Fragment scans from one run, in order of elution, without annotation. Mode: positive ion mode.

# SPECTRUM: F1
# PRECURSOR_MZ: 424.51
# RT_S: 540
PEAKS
145.81 9; 146.98 8; 162.84 8; 165.07 8
166.08 10; 184.11 9; 220.93 7; 222.91 15
244.89 8; 261.62 9; 288.93 7; 339.88 8
342.84 12; 424.49 100

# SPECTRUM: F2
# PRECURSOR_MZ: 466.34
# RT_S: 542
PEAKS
144.16 24; 245.52 25; 309.21 27; 312.32 25
323.07 24; 336.29 28; 385.18 24; 405.41 31
417.74 35; 425.36 24; 429.77 31; 464.28 27
464.34 23; 466.32 100

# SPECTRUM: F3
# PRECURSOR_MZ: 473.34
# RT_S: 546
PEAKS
90.56 5; 116.06 13; 172.11 14; 249.07 15
270.22 4; 280.32 4; 305.13 43; 306.15 6
361.00 4; 361.19 100; 362.19 16; 417.25 9
418.26 6; 419.20 4

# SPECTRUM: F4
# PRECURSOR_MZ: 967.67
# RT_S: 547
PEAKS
268.30 15; 318.64 16; 495.30 100; 495.36 23
496.31 50; 498.30 15; 512.31 15; 521.22 15
542.77 18; 667.25 17; 732.29 20; 768.77 15
788.03 27; 967.58 19

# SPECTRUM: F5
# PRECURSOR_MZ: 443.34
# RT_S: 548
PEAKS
195.28 15; 222.91 14; 286.87 14; 323.23 14
338.16 15; 341.25 15; 343.87 17; 367.31 14
407.31 14; 411.29 100; 412.29 26; 441.36 21
443.31 46; 443.37 14

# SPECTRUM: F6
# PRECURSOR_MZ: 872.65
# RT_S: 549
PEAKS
132.11 14; 184.07 13; 325.07 12; 351.32 13
431.77 14; 443.32 40; 444.31 18; 689.63 14
690.64 16; 788.52 14; 788.57 23; 820.56 15
870.51 19; 872.60 100

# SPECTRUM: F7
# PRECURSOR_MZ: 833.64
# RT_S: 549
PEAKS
125.00 19; 171.15 20; 181.79 19; 184.07 19
341.33 21; 430.92 22; 443.31 100; 444.31 40
446.33 17; 583.80 22; 716.72 19; 766.55 21
821.57 18; 830.60 23

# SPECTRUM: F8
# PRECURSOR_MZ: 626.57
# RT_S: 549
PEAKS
169.10 42; 179.05 33; 211.02 34; 216.92 31
220.93 29; 283.20 32; 288.92 33; 289.92 61
313.15 39; 386.21 39; 421.82 33; 520.31 28
624.51 30; 626.53 100

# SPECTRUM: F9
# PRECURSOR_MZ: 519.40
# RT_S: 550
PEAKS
121.11 31; 153.03 23; 345.24 27; 367.11 25
387.21 28; 412.12 25; 413.29 25; 451.38 100
452.37 46; 463.25 23; 485.36 23; 517.36 96
519.35 23; 519.42 25

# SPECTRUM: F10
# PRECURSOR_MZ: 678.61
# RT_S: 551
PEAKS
125.36 28; 143.50 20; 151.08 25; 157.05 24
177.17 22; 249.22 21; 340.94 25; 356.72 23
396.30 54; 438.50 23; 447.71 21; 616.46 34
670.68 24; 678.57 100

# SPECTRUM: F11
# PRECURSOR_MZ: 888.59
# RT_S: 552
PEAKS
316.18 32; 348.20 32; 359.20 33; 526.25 31
585.19 39; 671.98 44; 755.69 35; 774.75 30
801.38 28; 819.49 90; 820.51 100; 821.49 29
821.55 38; 884.58 29

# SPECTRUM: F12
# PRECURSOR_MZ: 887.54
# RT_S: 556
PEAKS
230.56 34; 367.25 23; 438.51 30; 445.27 20
517.27 36; 718.72 21; 751.70 23; 816.59 20
818.24 25; 818.57 21; 819.50 100; 819.54 37
820.50 67; 883.79 25

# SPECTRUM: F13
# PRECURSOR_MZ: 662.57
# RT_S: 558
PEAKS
131.08 37; 181.20 32; 184.08 29; 226.94 30
249.28 29; 293.30 30; 297.21 62; 309.85 35
452.87 28; 467.06 40; 519.45 47; 528.82 34
603.46 100; 604.45 68

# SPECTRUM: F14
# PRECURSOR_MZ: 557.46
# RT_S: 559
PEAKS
97.41 34; 105.41 34; 226.96 35; 284.30 78
285.28 28; 285.30 64; 286.30 30; 308.94 36
330.87 46; 342.17 34; 376.91 28; 424.46 34
445.37 30; 557.43 100

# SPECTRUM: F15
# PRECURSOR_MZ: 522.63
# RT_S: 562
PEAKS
123.04 17; 165.09 17; 179.18 14; 251.13 14
284.29 17; 300.87 13; 322.87 18; 346.82 16
371.17 13; 391.86 17; 392.84 14; 463.38 13
520.56 14; 522.60 100

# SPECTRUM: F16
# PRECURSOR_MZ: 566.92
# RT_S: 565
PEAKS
148.06 32; 226.95 100; 227.95 32; 270.16 42
277.12 30; 294.94 49; 362.93 53; 366.08 32
422.45 34; 430.93 30; 458.84 49; 498.94 36
565.27 31; 567.23 43

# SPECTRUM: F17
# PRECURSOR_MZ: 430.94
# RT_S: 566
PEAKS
110.21 28; 135.11 38; 158.85 27; 158.96 82
158.99 27; 217.16 25; 226.95 100; 300.88 71
311.28 25; 317.29 25; 363.27 25; 429.27 25
429.32 43; 431.26 48

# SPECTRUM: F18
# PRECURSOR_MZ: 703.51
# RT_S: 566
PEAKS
149.10 16; 174.93 16; 208.95 16; 226.95 34
272.10 17; 294.95 17; 362.02 22; 362.93 28
499.52 21; 526.80 16; 544.74 18; 603.56 20
689.45 16; 703.48 100

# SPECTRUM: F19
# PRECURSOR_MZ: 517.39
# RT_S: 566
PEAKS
99.27 11; 104.97 11; 121.10 11; 135.01 14
175.03 12; 184.08 14; 382.28 12; 384.84 13
386.83 14; 482.62 11; 485.32 13; 514.53 14
517.36 100; 517.46 11

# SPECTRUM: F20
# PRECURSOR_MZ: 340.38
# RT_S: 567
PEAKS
113.68 12; 116.12 15; 134.99 10; 158.15 12
168.89 11; 235.32 12; 327.92 15; 338.30 12
338.34 15; 340.18 11; 340.25 12; 340.36 100
340.42 12; 340.42 14

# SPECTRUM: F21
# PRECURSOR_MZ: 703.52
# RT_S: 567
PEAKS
115.09 17; 181.09 17; 209.12 16; 226.95 65
265.26 16; 279.16 16; 360.23 18; 362.34 27
362.93 35; 365.13 17; 448.35 19; 458.87 15
647.52 19; 703.47 100

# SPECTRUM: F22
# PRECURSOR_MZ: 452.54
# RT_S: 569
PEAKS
97.68 6; 141.00 9; 153.13 10; 180.99 7
181.97 6; 242.27 9; 242.29 8; 260.65 7
277.17 7; 419.31 7; 452.27 6; 452.52 100
452.60 11; 452.67 6

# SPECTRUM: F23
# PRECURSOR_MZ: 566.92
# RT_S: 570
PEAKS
133.54 14; 159.97 24; 218.92 14; 226.95 100
282.34 15; 349.20 14; 361.20 16; 390.86 20
412.28 16; 418.82 18; 458.31 14; 469.46 15
510.29 15; 564.37 17

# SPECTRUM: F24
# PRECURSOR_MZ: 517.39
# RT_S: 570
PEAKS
180.97 17; 311.00 16; 380.38 14; 385.17 15
406.80 16; 449.21 15; 449.26 14; 450.22 16
514.51 26; 514.55 14; 515.35 21; 515.52 22
517.36 100; 517.44 18

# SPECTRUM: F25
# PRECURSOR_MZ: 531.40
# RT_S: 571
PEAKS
158.96 26; 277.18 28; 300.89 32; 322.88 18
342.26 22; 356.90 27; 425.80 19; 482.40 18
528.43 19; 529.31 29; 529.36 28; 529.81 25
531.37 100; 531.48 25

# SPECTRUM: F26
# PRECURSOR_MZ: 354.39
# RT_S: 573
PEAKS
94.23 33; 123.12 33; 191.17 30; 200.93 53
209.05 33; 210.22 30; 217.08 33; 222.91 51
224.92 34; 284.30 100; 284.34 35; 285.30 31
344.38 34; 354.37 61

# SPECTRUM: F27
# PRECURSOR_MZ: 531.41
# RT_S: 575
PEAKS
162.94 39; 268.30 41; 328.98 54; 350.93 39
393.36 39; 397.13 37; 467.33 42; 486.29 39
495.33 39; 524.16 45; 529.42 38; 531.36 100
531.42 39; 531.46 39

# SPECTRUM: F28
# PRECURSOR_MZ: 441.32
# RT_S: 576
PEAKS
171.19 36; 180.14 38; 186.23 26; 240.21 27
256.90 24; 260.87 28; 305.17 30; 341.19 29
368.16 24; 422.46 29; 438.51 100; 439.50 95
441.34 44; 441.44 26

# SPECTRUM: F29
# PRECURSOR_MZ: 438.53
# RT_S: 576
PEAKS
110.65 18; 186.24 18; 242.19 17; 262.99 24
284.88 18; 301.09 18; 349.24 17; 357.13 18
359.62 19; 372.15 22; 394.42 22; 395.44 18
419.99 24; 438.50 100

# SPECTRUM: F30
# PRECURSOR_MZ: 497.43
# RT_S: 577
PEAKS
127.36 3; 158.97 12; 161.08 3; 179.09 3
226.95 11; 252.28 3; 307.10 3; 322.86 3
343.26 3; 365.11 3; 494.63 3; 495.37 3
495.83 3; 497.39 100

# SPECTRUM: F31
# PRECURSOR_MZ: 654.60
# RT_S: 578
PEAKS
123.12 16; 144.10 16; 195.18 16; 210.19 17
226.95 31; 275.27 16; 285.28 18; 311.22 40
312.24 18; 444.89 18; 451.25 23; 518.49 21
654.56 100; 654.66 20

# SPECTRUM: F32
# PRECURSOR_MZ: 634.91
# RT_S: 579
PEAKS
66.59 26; 221.10 23; 226.95 100; 294.94 21
327.95 21; 337.13 21; 362.93 47; 400.87 22
430.91 32; 431.15 22; 461.88 26; 498.41 37
498.90 23; 526.84 23

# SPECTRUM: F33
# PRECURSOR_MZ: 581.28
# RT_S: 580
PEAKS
75.34 6; 124.53 6; 142.17 9; 226.95 6
282.33 7; 325.19 6; 330.88 9; 366.40 6
391.88 7; 420.82 7; 444.29 7; 472.79 6
539.34 11; 581.24 100

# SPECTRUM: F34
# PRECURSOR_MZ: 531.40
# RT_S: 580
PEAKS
45.81 29; 122.98 29; 125.02 27; 125.10 39
181.16 36; 192.12 27; 220.93 24; 419.25 29
455.38 30; 471.36 28; 489.38 26; 529.39 25
531.37 100; 531.50 25

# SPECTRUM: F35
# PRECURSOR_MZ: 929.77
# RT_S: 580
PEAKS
273.31 24; 452.51 24; 497.41 100; 655.85 30
706.75 25; 721.40 34; 731.68 30; 782.15 35
787.27 27; 790.58 26; 791.59 28; 796.58 34
797.56 43; 797.67 25

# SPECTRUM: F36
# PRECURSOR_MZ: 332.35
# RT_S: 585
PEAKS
91.05 100; 106.10 35; 164.41 26; 165.02 31
193.18 46; 240.27 37; 329.47 19; 330.23 17
332.24 46; 332.33 26; 332.35 8; 332.49 19

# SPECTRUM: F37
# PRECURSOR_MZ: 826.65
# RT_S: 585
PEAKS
104.11 21; 184.07 100; 185.08 21; 226.95 34
267.11 19; 415.93 19; 490.52 18; 510.88 18
605.87 23; 618.81 18; 628.66 24; 761.62 22
824.51 23; 826.59 23

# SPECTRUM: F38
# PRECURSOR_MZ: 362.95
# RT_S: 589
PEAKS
102.95 35; 122.98 30; 123.99 35; 158.96 78
159.96 33; 165.14 39; 179.15 33; 226.96 92
282.87 47; 300.89 69; 302.87 31; 355.24 40
361.24 100; 363.19 32

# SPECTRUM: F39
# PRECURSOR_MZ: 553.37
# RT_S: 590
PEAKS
123.04 15; 253.04 16; 337.88 16; 390.86 19
439.85 16; 487.24 15; 488.81 16; 497.28 100
498.28 52; 550.63 42; 551.33 16; 551.37 26
551.63 29; 553.44 16

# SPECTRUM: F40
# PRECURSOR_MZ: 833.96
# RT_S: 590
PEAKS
184.07 14; 226.95 15; 362.92 32; 399.20 16
430.90 21; 466.53 100; 467.54 35; 468.54 20
481.81 14; 689.63 16; 739.81 17; 789.54 17
812.48 14; 831.58 17

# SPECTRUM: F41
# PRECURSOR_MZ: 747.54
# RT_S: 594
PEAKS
357.25 35; 466.53 69; 466.54 100; 474.94 49
600.78 37; 618.27 38; 635.24 41; 669.77 40
677.42 37; 709.35 50; 709.38 43; 710.33 37
747.50 53; 747.86 62

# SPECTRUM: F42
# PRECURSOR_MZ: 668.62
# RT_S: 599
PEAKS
200.41 43; 226.95 89; 264.93 37; 265.96 35
297.22 67; 311.29 44; 430.92 32; 432.27 31
497.78 45; 511.47 32; 558.50 35; 645.71 34
665.48 50; 668.58 100

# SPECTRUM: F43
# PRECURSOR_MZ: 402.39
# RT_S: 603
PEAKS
105.07 23; 107.04 25; 108.88 23; 129.99 27
132.09 32; 150.09 100; 151.09 56; 158.97 26
197.09 33; 243.58 36; 282.67 30; 283.27 37
384.34 23; 402.37 97

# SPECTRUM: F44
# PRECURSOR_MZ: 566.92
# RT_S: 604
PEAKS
76.37 18; 80.78 18; 87.92 17; 135.00 17
158.96 84; 159.97 17; 213.84 19; 226.95 100
227.96 28; 294.93 24; 387.24 20; 390.85 21
532.86 22; 565.36 19

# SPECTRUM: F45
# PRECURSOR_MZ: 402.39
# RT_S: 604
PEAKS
67.56 22; 128.52 21; 132.08 25; 133.09 22
150.09 56; 150.79 22; 151.10 29; 211.10 22
229.09 28; 247.12 21; 283.26 26; 308.30 25
311.30 23; 402.38 100

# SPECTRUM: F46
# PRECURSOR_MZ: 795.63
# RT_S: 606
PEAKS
47.54 7; 49.48 7; 111.65 7; 114.23 7
184.07 100; 185.08 17; 226.96 9; 388.85 8
403.09 7; 466.56 7; 468.84 6; 732.52 6
792.50 7; 795.64 8

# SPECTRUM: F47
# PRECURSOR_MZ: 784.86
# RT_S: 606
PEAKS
50.76 48; 62.93 47; 184.07 58; 226.96 70
226.99 44; 242.57 45; 534.85 38; 545.30 38
548.30 42; 550.77 41; 678.84 38; 729.49 100
769.79 39; 782.55 47

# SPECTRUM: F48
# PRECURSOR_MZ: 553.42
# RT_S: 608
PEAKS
181.03 23; 226.95 21; 264.20 22; 313.18 100
314.18 52; 315.18 29; 453.68 16; 462.83 17
490.29 26; 518.35 19; 550.62 64; 551.62 39
553.28 20; 553.37 37

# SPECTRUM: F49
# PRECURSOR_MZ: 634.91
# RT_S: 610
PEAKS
68.12 13; 132.55 12; 158.96 36; 215.99 12
226.95 100; 227.95 12; 228.96 13; 362.92 19
362.94 18; 380.40 12; 480.15 12; 599.40 13
635.15 14; 635.25 12

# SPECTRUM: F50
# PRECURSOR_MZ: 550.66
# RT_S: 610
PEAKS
183.11 31; 210.98 25; 221.13 24; 263.20 27
263.23 32; 285.33 26; 313.18 100; 434.90 25
453.49 25; 481.27 27; 482.25 25; 547.34 27
550.63 91; 550.72 33

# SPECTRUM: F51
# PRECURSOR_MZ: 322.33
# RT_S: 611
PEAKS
60.97 7; 63.76 7; 71.37 8; 110.06 16
111.08 11; 126.08 7; 156.91 9; 162.09 10
165.09 8; 194.15 7; 231.86 9; 257.92 8
262.43 7; 322.31 100

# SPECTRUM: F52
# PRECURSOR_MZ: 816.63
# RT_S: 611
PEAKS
141.28 35; 158.98 36; 176.16 36; 184.07 41
230.12 40; 393.19 47; 429.86 35; 466.53 36
467.53 35; 616.78 43; 684.72 37; 757.51 100
758.53 41; 816.58 48

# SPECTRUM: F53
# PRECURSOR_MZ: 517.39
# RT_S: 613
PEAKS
82.77 39; 111.12 34; 123.12 33; 129.98 33
158.97 34; 226.95 52; 270.31 37; 287.03 39
381.23 31; 448.42 34; 510.33 32; 515.45 45
517.36 100; 517.57 41

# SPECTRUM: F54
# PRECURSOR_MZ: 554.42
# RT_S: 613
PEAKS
123.05 43; 226.95 99; 285.64 56; 313.18 54
314.17 41; 444.89 41; 452.83 41; 460.86 41
461.05 41; 551.64 62; 552.61 41; 552.65 84
554.36 42; 554.41 100

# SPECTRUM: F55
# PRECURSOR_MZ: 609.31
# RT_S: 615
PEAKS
135.05 8; 158.96 9; 197.97 10; 270.98 11
472.34 18; 524.21 9; 556.21 12; 556.83 14
566.51 8; 581.78 8; 606.33 12; 606.38 9
607.39 10; 609.28 100

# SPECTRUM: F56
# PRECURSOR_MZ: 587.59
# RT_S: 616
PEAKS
158.96 21; 167.04 20; 284.24 15; 385.18 20
405.56 16; 412.82 18; 417.82 16; 430.85 18
518.84 19; 585.38 17; 585.56 17; 587.33 17
587.41 19; 587.55 100

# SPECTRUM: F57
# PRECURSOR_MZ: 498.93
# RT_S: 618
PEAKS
45.01 17; 47.37 23; 62.81 17; 65.97 19
84.77 19; 123.05 26; 158.96 85; 159.96 23
197.08 19; 215.10 18; 226.95 100; 244.30 21
287.03 17; 300.89 26

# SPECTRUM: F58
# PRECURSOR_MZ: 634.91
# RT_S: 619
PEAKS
101.84 8; 135.00 8; 158.97 23; 183.73 10
221.12 9; 221.23 8; 226.95 100; 227.95 16
236.97 8; 362.93 14; 363.38 9; 550.76 8
632.41 8; 634.51 9

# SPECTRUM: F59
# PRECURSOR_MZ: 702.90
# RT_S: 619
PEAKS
142.10 16; 162.03 14; 163.12 14; 181.02 15
226.95 100; 227.97 13; 228.95 12; 284.34 13
294.94 25; 339.19 12; 357.21 14; 362.93 60
463.78 13; 604.53 16

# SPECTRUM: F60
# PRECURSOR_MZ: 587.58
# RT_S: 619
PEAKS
226.96 18; 228.96 16; 244.93 17; 265.99 19
303.92 15; 331.25 15; 359.00 15; 385.17 15
385.28 18; 390.84 22; 459.32 20; 587.23 25
587.38 27; 587.55 100

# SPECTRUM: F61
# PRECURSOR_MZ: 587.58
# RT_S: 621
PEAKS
145.11 16; 228.96 14; 315.23 17; 338.84 16
383.19 12; 412.80 12; 428.30 12; 453.20 14
459.34 12; 520.31 12; 580.79 12; 585.38 16
587.32 19; 587.55 100

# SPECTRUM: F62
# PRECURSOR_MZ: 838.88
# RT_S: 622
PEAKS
171.10 31; 184.07 27; 226.95 58; 287.69 34
317.21 31; 362.93 100; 430.91 95; 431.92 38
498.89 74; 634.93 31; 647.79 27; 665.37 31
673.90 31; 675.24 29

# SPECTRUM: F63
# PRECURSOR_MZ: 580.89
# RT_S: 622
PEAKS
226.96 47; 254.29 100; 268.31 29; 282.31 46
283.32 45; 330.89 34; 331.87 34; 381.87 35
480.59 32; 492.55 46; 493.55 36; 561.19 31
578.39 50; 579.32 36

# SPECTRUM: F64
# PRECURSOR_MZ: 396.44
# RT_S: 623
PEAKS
55.33 17; 80.85 20; 142.12 15; 170.16 16
172.17 16; 222.31 16; 256.25 16; 277.52 16
284.28 36; 284.32 30; 285.30 16; 285.34 15
362.85 17; 396.42 100

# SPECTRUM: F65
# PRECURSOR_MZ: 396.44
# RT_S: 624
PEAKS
116.11 19; 142.12 18; 144.14 14; 156.14 20
172.17 28; 231.48 15; 253.46 15; 278.27 16
281.14 19; 284.30 28; 284.34 16; 308.20 17
331.25 16; 396.42 100

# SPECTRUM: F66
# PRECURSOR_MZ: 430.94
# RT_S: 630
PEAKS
58.97 16; 125.21 15; 158.96 100; 161.01 15
179.06 15; 215.09 15; 225.07 15; 226.95 28
262.20 14; 300.88 22; 392.34 14; 393.15 14
429.34 20; 431.27 26

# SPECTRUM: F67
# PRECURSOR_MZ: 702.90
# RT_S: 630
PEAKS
48.75 8; 74.56 8; 135.05 8; 206.13 8
226.95 100; 227.96 8; 228.96 9; 294.94 22
362.93 16; 362.97 8; 363.00 8; 363.27 9
430.91 8; 699.43 8

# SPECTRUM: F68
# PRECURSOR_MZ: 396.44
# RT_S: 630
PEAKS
49.73 12; 120.09 13; 144.14 23; 158.97 9
222.92 13; 244.07 11; 279.12 11; 311.31 13
338.31 11; 357.16 10; 394.22 12; 396.37 15
396.42 100; 396.51 10

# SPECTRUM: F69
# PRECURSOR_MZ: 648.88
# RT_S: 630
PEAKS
76.75 55; 158.96 59; 159.96 64; 226.95 99
227.00 81; 236.85 85; 242.93 100; 263.14 59
268.72 65; 300.12 66; 308.91 100; 378.92 80
484.17 64; 612.94 61

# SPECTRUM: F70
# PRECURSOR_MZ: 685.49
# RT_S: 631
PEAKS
127.34 37; 158.98 38; 237.11 34; 280.86 33
302.21 31; 329.87 39; 366.91 34; 496.79 35
681.62 34; 683.43 34; 683.52 33; 683.60 34
685.45 100; 685.66 38

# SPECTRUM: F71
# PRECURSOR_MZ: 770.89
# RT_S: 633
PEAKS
75.64 19; 170.07 25; 184.08 60; 226.96 100
226.99 22; 294.94 47; 349.20 33; 362.92 51
395.44 19; 403.36 22; 430.96 21; 642.44 19
733.48 22; 767.73 23

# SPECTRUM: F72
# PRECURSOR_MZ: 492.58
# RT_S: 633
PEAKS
240.92 41; 242.27 22; 268.32 19; 270.33 19
302.19 22; 312.88 22; 351.80 19; 357.13 20
382.85 22; 384.85 20; 489.32 24; 490.76 22
492.27 22; 492.55 100

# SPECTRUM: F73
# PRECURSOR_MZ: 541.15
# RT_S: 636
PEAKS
134.99 11; 158.96 11; 202.99 11; 240.92 13
254.27 28; 257.29 11; 265.95 11; 270.98 11
282.31 12; 290.90 12; 331.31 11; 533.27 11
538.58 20; 541.12 100

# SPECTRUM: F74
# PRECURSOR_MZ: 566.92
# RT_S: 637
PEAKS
73.00 7; 74.88 7; 118.47 7; 158.96 55
161.42 7; 185.11 7; 226.95 100; 227.95 11
258.28 6; 265.18 7; 381.32 8; 510.55 9
520.59 7; 564.37 10

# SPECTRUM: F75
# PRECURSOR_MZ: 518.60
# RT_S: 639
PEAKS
90.98 42; 176.15 28; 193.19 23; 197.13 25
200.20 24; 270.33 40; 356.10 27; 366.92 24
451.61 28; 477.31 31; 503.42 28; 518.37 30
518.56 100; 518.84 25

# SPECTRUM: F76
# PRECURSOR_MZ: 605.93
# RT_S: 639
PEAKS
226.95 35; 265.95 73; 265.97 41; 270.97 37
275.20 35; 380.82 38; 380.92 37; 401.94 100
407.44 43; 492.54 38; 515.79 44; 544.32 46
558.96 41; 605.93 44

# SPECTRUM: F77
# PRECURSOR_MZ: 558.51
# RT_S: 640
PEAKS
72.33 14; 158.97 30; 217.92 12; 218.92 12
226.95 26; 308.90 25; 357.17 13; 382.83 14
382.88 13; 466.76 13; 470.33 13; 556.30 12
558.48 100; 558.54 23

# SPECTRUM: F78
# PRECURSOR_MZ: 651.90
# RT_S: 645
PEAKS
69.79 15; 135.00 16; 226.96 100; 309.92 26
330.89 17; 377.95 19; 378.93 16; 482.30 20
490.83 16; 507.28 16; 519.35 19; 562.41 17
602.84 18; 620.40 21

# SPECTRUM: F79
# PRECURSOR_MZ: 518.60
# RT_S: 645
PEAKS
121.13 30; 268.30 30; 319.22 30; 333.08 30
344.89 32; 381.31 36; 384.19 41; 385.17 30
474.80 43; 480.26 32; 516.81 36; 518.37 51
518.40 47; 518.56 100

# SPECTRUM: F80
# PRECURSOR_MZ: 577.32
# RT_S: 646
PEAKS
128.96 40; 140.28 30; 240.27 35; 240.92 32
254.29 100; 256.27 34; 270.31 35; 282.32 54
312.89 34; 315.06 43; 317.05 35; 523.25 35
572.29 30; 575.38 33

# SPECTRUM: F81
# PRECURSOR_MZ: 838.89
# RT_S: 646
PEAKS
158.98 22; 222.73 22; 223.26 22; 226.95 41
270.98 21; 362.93 100; 397.12 21; 422.23 18
430.92 94; 498.90 63; 566.89 34; 634.86 26
701.48 20; 835.56 19

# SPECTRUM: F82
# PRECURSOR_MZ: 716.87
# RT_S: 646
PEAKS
226.95 100; 242.93 40; 265.96 39; 308.90 39
311.94 51; 378.91 54; 379.90 41; 534.86 49
535.85 58; 558.80 65; 609.77 46; 617.28 58
624.84 52; 624.87 43

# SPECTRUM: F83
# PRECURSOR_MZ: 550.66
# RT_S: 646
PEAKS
135.01 19; 152.89 22; 158.96 27; 192.07 21
226.96 25; 230.92 29; 256.25 26; 261.03 30
267.29 23; 268.07 20; 309.91 22; 363.26 22
518.82 24; 550.63 100

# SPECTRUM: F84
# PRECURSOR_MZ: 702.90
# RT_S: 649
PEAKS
90.97 11; 158.97 19; 226.95 100; 227.96 18
228.96 11; 294.94 14; 319.17 11; 324.13 11
362.92 27; 430.91 12; 451.91 10; 515.41 11
602.19 11; 702.63 12

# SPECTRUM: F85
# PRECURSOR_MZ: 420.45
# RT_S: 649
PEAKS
121.11 38; 124.00 42; 136.12 37; 146.98 36
179.17 39; 206.18 37; 216.92 39; 244.88 46
248.26 38; 256.26 40; 280.30 39; 304.30 96
420.42 100; 420.47 39

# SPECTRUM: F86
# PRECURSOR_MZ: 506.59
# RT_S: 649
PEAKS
107.96 19; 232.90 14; 242.29 14; 282.32 13
324.88 13; 330.90 15; 344.83 14; 400.88 13
403.85 13; 405.33 14; 445.79 15; 504.28 13
504.35 21; 506.57 100

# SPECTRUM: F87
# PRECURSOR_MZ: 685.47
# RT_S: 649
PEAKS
158.97 89; 226.95 87; 292.23 40; 298.91 45
347.22 36; 495.39 36; 591.52 34; 609.87 37
643.38 51; 682.60 36; 685.44 59; 685.45 100
685.54 39; 685.67 35

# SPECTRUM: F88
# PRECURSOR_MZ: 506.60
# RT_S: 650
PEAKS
256.26 24; 270.28 20; 293.13 26; 422.10 22
435.23 26; 437.33 22; 469.31 21; 470.27 21
492.74 21; 502.98 22; 503.17 30; 504.54 32
506.34 20; 506.56 100

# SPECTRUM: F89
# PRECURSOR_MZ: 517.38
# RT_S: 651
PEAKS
140.13 34; 174.93 30; 183.04 36; 226.96 32
243.95 34; 244.91 39; 330.89 30; 486.32 32
515.30 35; 515.36 33; 515.53 29; 517.28 30
517.30 31; 517.36 100

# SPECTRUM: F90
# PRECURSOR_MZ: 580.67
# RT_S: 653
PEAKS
226.95 46; 240.92 53; 254.28 67; 262.91 39
263.90 40; 282.31 100; 283.34 38; 309.92 39
312.88 62; 398.89 47; 492.55 46; 510.56 55
580.57 38; 580.62 65

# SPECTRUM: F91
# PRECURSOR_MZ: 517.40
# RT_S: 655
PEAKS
64.99 32; 90.98 42; 109.10 32; 158.96 49
226.95 36; 261.25 30; 270.30 34; 270.33 32
429.34 34; 470.38 30; 491.88 32; 515.32 35
517.27 49; 517.36 100

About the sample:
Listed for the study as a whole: Acropora yongei, Pocillopora damicornis, Bryopsis, Halimeda
Acquired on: maXis
Method: maXis instrument
Study: coral-algae laboratory interaction experiments
Keywords: coral, algae
Accession: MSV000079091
